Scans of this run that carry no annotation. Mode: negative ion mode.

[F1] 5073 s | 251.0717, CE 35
55.079:69 58.993:56 62.891:74 64.046:51 67.934:59 69.989:58 70.010:52 70.020:50 81.076:56 91.053:66 91.928:79 91.930:49 97.917:54 102.945:58 123.047:67 123.054:58 125.980:61 170.872:58 170.879:70 170.899:83 170.906:80 209.762:115 220.234:66 225.832:75 244.738:56 248.800:142 251.071:999

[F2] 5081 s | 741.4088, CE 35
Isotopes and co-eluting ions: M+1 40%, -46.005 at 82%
221.003:28 253.217:35 257.068:23 277.217:176 279.233:94 280.236:45 281.249:23 294.199:22 381.041:47 409.267:47 451.427:21 454.839:20 473.293:21 473.408:21 474.454:21 505.257:999 505.722:21 526.161:68 581.365:21 581.593:48 679.030:24 690.583:28 736.655:53

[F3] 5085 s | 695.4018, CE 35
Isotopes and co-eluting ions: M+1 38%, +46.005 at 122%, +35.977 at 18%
181.013:223 275.724:160 315.725:325 424.685:188 430.948:137 431.037:174 441.114:146 441.369:137 441.705:132 441.761:270 442.001:581 442.055:156 444.110:165 444.410:232 455.291:290 484.040:145 502.275:225 513.925:146 514.111:179 526.163:283 526.265:177 526.449:194 526.626:181 545.465:227 545.603:141 545.692:157 545.915:192 545.961:138 568.131:250 581.463:211 630.174:211 630.960:579 649.830:146 677.182:138 677.391:999 690.598:451

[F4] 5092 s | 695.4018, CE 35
184.090:282 184.106:184 184.115:212 252.756:227 252.787:197 297.966:262 310.026:245 312.696:205 409.108:230 502.089:278 502.276:708 525.697:202 526.110:217 538.782:451 552.327:199 650.262:197 650.401:220 690.401:188 690.624:999

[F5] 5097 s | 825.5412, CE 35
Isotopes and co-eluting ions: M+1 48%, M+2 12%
228.085:37 228.135:30 228.142:35 246.268:36 251.137:65 251.180:37 253.066:36 315.710:114 377.663:39 377.787:40 377.969:44 409.252:150 444.039:31 444.083:38 448.831:47 449.988:34 450.091:34 458.356:40 458.392:40 507.572:76 552.415:46 556.487:78 581.382:33 581.483:33 581.729:46 641.854:84 681.476:37 690.612:209 736.652:186 765.517:120 765.776:46 766.527:999 767.057:42 773.335:39

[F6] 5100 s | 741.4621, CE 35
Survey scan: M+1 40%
206.932:23 209.898:22 253.218:51 255.252:22 259.833:28 276.938:22 277.218:134 279.233:66 280.236:38 298.816:28 334.079:34 372.126:22 372.314:22 375.339:35 381.020:38 409.238:29 409.270:24 451.469:29 462.010:27 502.262:50 505.257:999 526.214:34 548.034:24 548.180:21 548.331:20 552.386:21 690.616:50 694.857:20 695.521:21 736.654:46

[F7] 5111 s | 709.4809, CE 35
279.233:999 280.236:126 447.252:69 690.617:38

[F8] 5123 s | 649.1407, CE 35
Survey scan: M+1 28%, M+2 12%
175.972:169 175.988:190 239.215:202 291.830:245 338.146:283 358.371:181 409.269:594 441.849:190 526.095:165 581.316:160 581.657:274 581.739:166 604.988:191 605.152:999 619.775:225

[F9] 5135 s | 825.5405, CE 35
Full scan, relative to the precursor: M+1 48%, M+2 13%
381.055:22 736.699:27 765.522:999

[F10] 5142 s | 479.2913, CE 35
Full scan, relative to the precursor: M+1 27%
281.249:999

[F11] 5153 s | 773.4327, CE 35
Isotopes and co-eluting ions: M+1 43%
238.763:276 245.171:286 265.032:429 265.055:314 285.192:276 285.278:315 295.203:285 356.411:303 381.048:745 389.735:306 409.282:910 422.513:314 450.826:441 485.074:328 499.185:278 521.813:318 528.748:315 552.261:280 566.318:328 566.500:324 581.870:331 600.968:410 607.609:313 607.775:280 607.947:285 613.552:291 621.684:390 629.011:290 630.106:324 630.408:423 736.432:352 736.689:999 736.790:315 765.147:314 765.367:368 765.504:296

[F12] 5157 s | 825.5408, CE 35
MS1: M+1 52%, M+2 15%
229.031:39 259.922:36 259.982:38 260.098:41 279.753:50 279.828:43 287.323:48 296.921:42 296.939:37 314.094:43 381.044:97 437.346:39 437.431:55 502.298:63 502.523:58 563.004:39 563.348:36 579.471:42 581.574:50 595.203:35 595.263:36 595.588:61 599.746:57 599.871:40 650.430:36 690.643:143 735.991:43 736.685:194 736.810:39 761.465:36 761.689:70 765.519:221 765.857:54 766.526:999 767.301:37 767.948:46

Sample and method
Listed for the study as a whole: Petroselinum crispum, blank sample
Acquired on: LTQ-FT (Thermo Fisher Scientific)
Sample: tissue: shoot; organism: Petroselinum crispum; treatment: greenhouse grown, 15N labeled; cultivar: Paramount
Title: LC-MS analysis of parsley
